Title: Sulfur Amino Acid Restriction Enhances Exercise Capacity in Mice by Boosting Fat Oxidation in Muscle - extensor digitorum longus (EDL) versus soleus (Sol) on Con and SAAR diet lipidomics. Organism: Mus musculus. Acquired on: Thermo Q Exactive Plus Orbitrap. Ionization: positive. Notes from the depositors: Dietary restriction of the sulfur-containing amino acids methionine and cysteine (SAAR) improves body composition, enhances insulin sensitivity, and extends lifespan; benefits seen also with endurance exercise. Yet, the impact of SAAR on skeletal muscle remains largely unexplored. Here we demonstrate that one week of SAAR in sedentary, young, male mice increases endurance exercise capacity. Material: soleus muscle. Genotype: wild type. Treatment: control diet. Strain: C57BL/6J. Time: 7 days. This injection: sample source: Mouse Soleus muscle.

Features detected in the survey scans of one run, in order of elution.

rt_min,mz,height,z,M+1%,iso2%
18.00,610.184,7.0e4,-,-,-
18.02,799.694,1.3e5,-,-,-
18.02,836.733,1.0e5,-,-,-
18.02,626.591,9.3e4,-,-,-
18.02,715.660,7.4e4,-,-,-
18.05,760.646,2.7e5,1,45,-
18.05,490.228,1.0e5,-,-,-
18.07,795.474,2.7e5,1,38,-
18.07,722.628,2.5e5,1,47,-
18.07,937.746,1.6e5,1,59,-
18.07,790.702,1.4e5,-,-,-
18.07,860.951,1.2e5,-,-,-
18.07,516.208,1.2e5,-,-,-
18.07,534.451,7.4e4,-,-,-
18.07,551.503,6.8e4,-,-,-
18.09,919.924,1.9e5,-,-,-
18.09,754.692,1.7e5,-,-,-
18.09,840.763,1.1e5,-,-,-
18.09,593.942,1.0e5,-,-,-
18.09,757.702,9.6e4,-,-,-
18.09,779.444,9.4e4,-,-,-
18.09,791.876,8.9e4,-,-,-
18.09,678.676,8.9e4,-,-,-
18.09,732.688,8.8e4,-,-,-
18.09,729.705,7.7e4,-,-,-
18.09,500.337,7.4e4,-,-,-
18.12,584.561,2.2e5,-,-,-
18.12,886.749,2.0e5,-,-,-
18.12,586.540,1.0e5,-,-,-
18.12,678.254,6.2e4,-,-,-
18.14,916.796,2.4e5,1,62,-
18.14,882.771,1.2e5,-,-,-
18.14,791.707,8.9e4,-,-,-
18.14,474.306,8.8e4,-,-,-
18.16,866.780,3.2e5,1,57,-
18.16,792.707,2.1e5,1,54,-
18.16,609.581,1.4e5,-,-,-
18.16,696.686,1.1e5,-,-,-
18.16,798.764,7.2e4,-,-,-
18.19,819.530,3.1e5,1,45,-
18.19,748.644,1.3e5,-,-,-
18.19,812.705,1.1e5,-,-,-
18.21,780.707,3.8e5,1,55,-
18.21,786.659,2.2e5,-,-,-
18.21,794.722,1.9e5,1,63,-
18.21,912.764,1.8e5,1,79,-
18.21,909.794,1.5e5,-,-,-
18.21,442.227,1.5e5,-,-,-
18.21,940.879,1.3e5,1,74,-
18.21,804.718,1.1e5,-,-,-
18.21,626.607,1.0e5,-,-,-
18.21,640.535,8.1e4,-,-,-
18.21,460.290,7.6e4,-,-,-
18.23,892.796,2.8e5,1,65,-
18.23,724.714,1.2e5,-,-,-
18.23,689.982,1.1e5,-,-,-
18.23,564.429,1.1e5,-,-,-
18.23,680.690,1.0e5,-,-,-
18.23,605.500,1.0e5,-,-,-
18.23,792.735,8.8e4,-,-,-
18.23,283.282,8.3e4,-,-,-
18.26,681.419,3.3e5,1,39,-
18.26,699.547,3.1e5,-,-,-
18.26,669.439,1.5e5,-,-,-
18.26,860.746,1.1e5,-,-,-
18.26,418.279,9.4e4,-,-,-
18.26,532.348,8.6e4,-,-,-
18.28,504.352,1.1e5,-,-,-
18.28,764.760,9.9e4,-,-,-
18.28,304.299,9.6e4,-,-,-
18.28,584.472,9.4e4,-,-,-
18.30,806.722,2.6e5,1,50,-
18.30,719.648,1.6e5,-,-,-
18.30,352.320,1.3e5,-,-,-
18.30,863.752,1.3e5,-,-,-
18.30,919.815,1.0e5,-,-,-
18.30,723.510,9.4e4,-,-,-
18.30,666.463,8.3e4,-,-,-
18.30,625.576,8.2e4,-,-,-
18.30,682.486,7.5e4,-,-,-
18.33,525.466,1.5e5,-,-,-
18.33,851.536,1.0e5,-,-,-
18.33,671.342,9.9e4,-,-,-
18.33,698.630,9.4e4,-,-,-
18.33,504.316,8.6e4,-,-,-
18.35,838.524,3.6e5,-,-,-
18.35,812.489,3.3e5,-,-,-
18.35,816.718,1.6e5,1,70,-
18.35,446.347,1.6e5,-,-,-
18.35,879.568,1.4e5,-,-,-
18.35,453.224,1.0e5,-,-,-
18.35,715.547,9.1e4,-,-,-
18.35,657.993,8.1e4,-,-,-
18.37,891.568,5.7e5,1,55,-
18.37,467.261,3.5e5,-,-,-
18.37,489.224,2.7e5,-,-,-
18.37,724.644,1.6e5,-,-,-
18.37,918.811,1.6e5,-,-,-
18.37,425.173,9.2e4,-,-,-
18.37,446.289,8.6e4,-,-,-
18.37,490.301,7.9e4,-,-,-
18.40,428.336,2.0e5,-,-,-
18.40,935.810,1.6e5,-,-,-
18.40,731.799,1.3e5,-,-,-
18.40,812.675,1.0e5,1,77,-
18.40,832.738,9.6e4,-,-,-
18.40,503.151,9.0e4,-,-,-
18.40,679.635,8.8e4,-,-,-
18.40,531.271,8.7e4,-,-,-
18.40,708.028,8.6e4,-,-,-
18.40,734.810,8.3e4,-,-,-
18.40,383.330,7.2e4,-,-,-
18.42,918.920,2.9e5,-,-,-
18.42,311.313,9.1e4,-,-,-
18.42,614.571,8.3e4,-,-,-
18.42,585.240,7.9e4,-,-,-
18.44,642.342,1.3e5,-,-,-
18.44,382.170,1.2e5,-,-,-
18.44,518.332,8.5e4,-,-,-
18.44,256.263,8.0e4,-,-,-
18.47,888.763,2.9e5,1,56,-
18.47,400.180,1.8e5,-,-,-
18.47,844.736,1.1e5,-,-,-
18.47,479.482,1.1e5,-,-,-
18.47,360.207,9.1e4,-,-,-
18.47,791.877,9.0e4,-,-,-
18.47,725.608,7.7e4,-,-,-
18.49,907.924,1.2e5,-,-,-
18.49,334.185,8.5e4,-,-,-
18.49,259.282,8.3e4,-,-,-
18.51,828.649,6.0e5,1,66,-
18.51,440.267,3.4e5,-,-,-
18.51,750.659,2.8e5,1,45,-
18.51,448.269,1.8e5,-,-,-
18.51,371.326,1.4e5,-,-,-
18.51,944.936,1.4e5,1,84,-
18.51,931.916,1.4e5,1,77,-
18.51,401.211,9.4e4,-,-,-
18.51,474.305,8.6e4,-,-,-
18.54,381.166,4.2e5,-,-,-
18.54,914.780,2.4e5,1,66,-
18.54,522.524,1.7e5,-,-,-
18.54,894.812,1.3e5,-,-,-
18.54,831.774,1.2e5,-,-,-
18.54,505.497,1.2e5,-,-,-
18.54,858.752,9.6e4,-,-,-
18.56,823.505,1.9e5,-,-,-
18.56,445.223,1.4e5,-,-,-
18.56,768.681,1.1e5,-,-,-
18.56,403.210,7.9e4,-,-,-
18.58,951.883,3.1e5,1,74,-
18.58,572.539,2.0e5,-,-,-
18.58,776.676,2.0e5,1,52,-
18.58,341.174,1.2e5,-,-,-
18.58,641.597,1.1e5,-,-,-
18.58,464.321,9.5e4,-,-,-
18.58,534.451,8.7e4,-,-,-
18.58,948.914,8.3e4,-,-,-
18.61,877.681,5.6e5,1,73,-
18.61,968.910,5.1e5,1,75,30
18.61,826.669,2.6e5,1,61,-
18.61,891.696,2.4e5,1,67,-
18.61,854.700,2.4e5,1,80,-
18.61,713.549,2.0e5,-,-,-
18.61,874.966,1.8e5,-,-,-
18.61,467.315,1.7e5,-,-,-
18.61,603.440,1.6e5,-,-,-
18.61,535.377,1.6e5,-,-,-
18.61,509.362,1.4e5,-,-,-
18.61,884.712,1.4e5,1,86,-
18.61,448.290,1.1e5,-,-,-
18.61,639.581,9.3e4,-,-,-
18.61,388.253,9.1e4,-,-,-
18.61,640.586,8.9e4,-,-,-
18.61,626.591,8.8e4,-,-,-
18.61,693.686,8.5e4,-,-,-
18.63,853.680,3.7e5,1,56,53
18.63,868.683,1.8e5,-,-,-
18.63,645.487,1.6e5,-,-,-
18.63,926.721,1.5e5,-,-,-
18.63,833.584,1.5e5,-,-,-
18.63,577.424,1.3e5,-,-,-
18.63,698.665,1.3e5,-,-,-
18.63,641.479,1.1e5,-,-,-
18.63,536.380,1.0e5,-,-,-
18.63,420.245,9.6e4,-,-,-
18.63,272.185,9.0e4,-,-,-
18.63,251.127,8.2e4,-,-,-
18.63,322.318,7.4e4,-,-,-
18.65,802.693,2.6e5,1,64,-
18.65,808.737,2.5e5,1,58,-
18.65,847.561,1.8e5,-,-,-
18.65,612.592,1.6e5,-,-,-
18.65,382.170,1.1e5,-,-,-
18.65,444.331,9.6e4,-,-,-
18.65,723.510,7.9e4,-,-,-
18.68,461.289,1.9e5,-,-,-
18.68,838.689,1.7e5,1,59,-
18.68,411.310,1.7e5,-,-,-
18.68,896.769,1.1e5,-,-,-
18.70,834.753,3.9e5,1,55,-
18.70,726.659,2.1e5,-,-,-
18.70,548.539,1.7e5,-,-,-
18.70,516.208,1.1e5,-,-,-
18.70,769.631,1.1e5,-,-,-
18.70,344.227,1.0e5,-,-,-
18.72,875.969,1.2e5,-,-,-
18.72,892.759,9.8e4,-,-,-
18.72,702.211,9.0e4,-,-,-
18.75,846.753,4.0e5,-,-,-
18.75,828.706,2.4e5,1,61,-
18.75,727.578,2.0e5,-,-,-
18.75,728.583,1.5e5,-,-,-
18.75,412.188,1.3e5,-,-,-
18.77,906.920,1.9e5,1,75,-
18.77,340.356,1.4e5,-,-,-
18.77,491.392,1.0e5,-,-,-
18.77,806.722,9.5e4,-,-,-
18.77,438.226,8.4e4,-,-,-
18.77,550.217,7.9e4,-,-,-
18.79,872.769,5.6e5,-,-,-
18.79,865.552,4.7e5,-,-,-
18.79,402.207,3.7e5,1,27,-
18.79,842.476,3.3e5,1,43,-
18.79,864.706,3.3e5,1,59,-
18.79,527.319,1.8e5,-,-,-
18.79,965.913,8.9e4,-,-,-
18.79,640.535,8.0e4,-,-,-
18.82,752.675,4.6e5,1,51,-
18.82,860.769,4.1e5,1,64,-
18.82,919.599,4.0e5,1,48,-
18.82,795.646,1.8e5,1,74,-
18.82,976.962,1.3e5,-,-,-
18.82,888.983,1.1e5,-,-,-
18.82,574.555,1.0e5,-,-,-
18.82,471.213,9.9e4,-,-,-
18.82,660.352,9.9e4,-,-,-
18.84,377.214,6.2e5,-,-,-
18.84,840.518,2.0e5,-,-,-
18.84,916.795,2.0e5,1,67,-
18.84,536.540,1.2e5,-,-,-
18.84,688.983,1.1e5,-,-,-
18.84,490.315,1.0e5,-,-,-
18.84,750.075,8.2e4,-,-,-
18.84,360.207,8.0e4,-,-,-
18.86,854.722,3.3e5,1,59,-
18.86,932.936,2.4e5,-,-,-
18.86,746.819,1.5e5,-,-,-
18.86,778.722,1.2e5,-,-,-
18.86,480.395,1.0e5,-,-,-
18.86,897.772,8.5e4,-,-,-
18.89,920.753,2.1e5,1,63,-
18.89,745.815,1.5e5,-,-,-
18.89,401.211,1.0e5,-,-,-
18.89,311.313,9.4e4,-,-,-
18.89,460.326,7.6e4,-,-,-
18.91,821.661,4.5e5,1,44,-
18.91,845.741,3.0e5,-,-,-
18.91,890.722,2.7e5,1,60,-
18.91,799.694,1.1e5,-,-,-
18.91,334.185,9.2e4,-,-,-
18.91,492.316,8.9e4,-,-,-
18.91,701.025,8.5e4,-,-,-
18.91,944.790,7.9e4,-,-,-
18.93,886.785,5.5e5,1,68,-
18.93,366.372,2.1e5,-,-,-
18.93,810.754,1.6e5,-,-,-
18.93,933.939,1.4e5,-,-,-
18.93,655.493,1.0e5,-,-,-
18.93,399.357,9.3e4,-,-,-
18.93,752.538,7.5e4,-,-,-
18.96,458.180,2.6e5,-,-,-
18.96,420.218,2.3e5,-,-,-
18.96,488.321,9.1e4,-,-,-
18.98,970.806,2.6e5,1,73,-
18.98,946.769,2.1e5,1,55,-
18.98,462.264,2.0e5,-,-,-
18.98,431.242,1.5e5,-,-,-
18.98,866.779,1.2e5,-,-,-
18.98,851.536,1.2e5,-,-,-
18.98,474.305,1.1e5,-,-,-
18.98,510.265,9.4e4,-,-,-
19.00,429.320,2.3e5,-,-,-
19.00,771.646,1.9e5,-,-,-
19.00,507.513,1.5e5,-,-,-
19.00,808.738,1.4e5,-,-,-
19.00,732.660,1.2e5,-,-,-
19.00,279.231,1.0e5,-,-,-
19.03,836.769,5.6e5,1,59,-
19.03,912.800,5.2e5,1,54,-
19.03,916.738,4.2e5,1,78,-
19.03,847.677,3.7e5,1,48,-
19.03,419.242,3.7e5,-,-,-
19.03,533.528,3.4e5,1,47,-
19.03,822.753,3.2e5,1,54,-
19.03,620.519,8.7e4,-,-,-
19.03,752.074,8.2e4,-,-,-
19.05,924.800,4.5e5,1,74,-
19.05,892.795,1.4e5,-,-,-
19.05,667.690,9.8e4,-,-,-
19.05,719.620,9.7e4,-,-,-
19.07,756.697,2.2e5,1,46,-
19.07,920.790,1.1e5,-,-,-
19.07,446.289,1.1e5,-,-,-
19.10,797.661,5.8e5,1,49,-
19.10,369.351,1.4e5,-,-,-
19.10,502.337,9.2e4,-,-,-
19.10,722.504,8.8e4,-,-,-
19.10,750.075,8.7e4,-,-,-
19.10,945.045,8.3e4,-,-,-
19.12,873.692,4.6e5,1,69,-
19.12,947.809,2.2e5,-,-,-
19.12,918.811,1.5e5,-,-,-
19.12,923.771,1.3e5,-,-,-
19.12,818.903,1.3e5,-,-,-
19.12,835.757,1.2e5,-,-,-
19.12,881.741,9.6e4,-,-,-
19.14,942.753,6.1e5,1,64,-
19.14,938.816,5.2e5,1,80,-
19.14,754.691,5.0e5,1,52,-
19.14,950.815,5.0e5,1,60,-
19.14,897.774,2.9e5,-,-,-
19.14,377.195,2.6e5,-,-,-
19.14,878.807,2.0e5,-,-,-
19.14,958.951,1.2e5,-,-,-
19.14,864.764,1.1e5,-,-,-
19.14,490.315,1.1e5,-,-,-
19.14,744.680,9.9e4,-,-,-
19.17,576.571,2.1e5,-,-,-
19.17,966.752,1.9e5,-,-,-
19.17,884.753,1.5e5,-,-,-
19.17,689.981,1.1e5,-,-,-
19.19,946.805,3.2e5,-,-,-
19.19,922.766,1.9e5,-,-,-
19.19,932.788,1.4e5,-,-,-
19.19,512.415,1.2e5,-,-,-
19.19,860.746,1.2e5,-,-,-
19.19,902.997,9.9e4,-,-,-
19.21,788.751,3.9e5,-,-,-
19.21,880.737,2.0e5,-,-,-
19.21,519.440,1.1e5,-,-,-
19.21,532.347,1.1e5,-,-,-
19.21,448.290,1.1e5,-,-,-
19.21,516.208,1.1e5,-,-,-
19.24,976.831,4.2e5,1,91,-
19.24,564.570,2.0e5,-,-,-
19.24,890.779,1.7e5,-,-,-
19.24,848.665,1.4e5,-,-,-
19.24,388.253,9.9e4,-,-,-
19.24,693.685,8.3e4,-,-,-
19.26,899.708,6.0e5,1,53,-
19.26,964.830,4.7e5,1,76,-
19.26,948.783,1.9e5,-,-,-
19.26,574.315,1.6e5,-,-,-
19.26,947.631,1.4e5,-,-,-
19.26,625.642,1.3e5,-,-,-
19.26,646.010,1.0e5,-,-,-
19.28,992.768,3.8e5,1,52,-
19.28,886.784,3.6e5,1,74,-
19.28,916.795,2.8e5,1,58,-
19.28,447.346,2.3e5,-,-,-
19.28,910.767,1.9e5,-,-,-
19.28,827.711,1.7e5,-,-,-
19.28,614.483,1.3e5,-,-,-
19.28,518.332,1.2e5,-,-,-
19.28,767.583,1.0e5,-,-,-
19.28,488.321,9.5e4,-,-,-
19.31,863.691,3.3e5,1,53,-
19.31,950.794,2.2e5,1,73,-
19.31,900.763,2.0e5,-,-,-
19.31,958.805,1.9e5,-,-,-
19.31,498.195,1.9e5,-,-,-
19.31,843.955,1.8e5,-,-,-
19.31,824.768,1.6e5,-,-,-
19.31,420.245,1.3e5,-,-,-
19.31,460.289,1.2e5,-,-,-
19.31,547.288,1.2e5,-,-,-
19.31,536.342,1.1e5,-,-,-
19.31,799.693,1.0e5,-,-,-
19.33,419.225,1.5e5,-,-,-
19.33,790.701,1.2e5,-,-,-
19.33,259.282,1.0e5,-,-,-
19.35,838.784,4.4e5,1,68,-
19.35,932.769,1.7e5,-,-,-
19.35,853.801,1.4e5,-,-,-
19.35,432.295,1.3e5,-,-,-
19.35,724.729,1.1e5,-,-,-
19.38,942.810,2.8e5,1,74,-
19.38,869.929,1.9e5,-,-,-
19.38,709.024,1.9e5,-,-,-
19.38,984.821,1.7e5,-,-,-
19.38,496.420,1.5e5,-,-,-
19.38,949.724,1.3e5,-,-,-
19.38,739.748,1.3e5,-,-,-
19.38,754.764,1.2e5,-,-,-
19.38,534.451,1.2e5,-,-,-
19.40,799.677,4.1e5,1,57,-
19.40,835.749,2.8e5,-,-,-
19.40,926.780,2.4e5,-,-,-
19.40,906.752,2.3e5,1,59,-
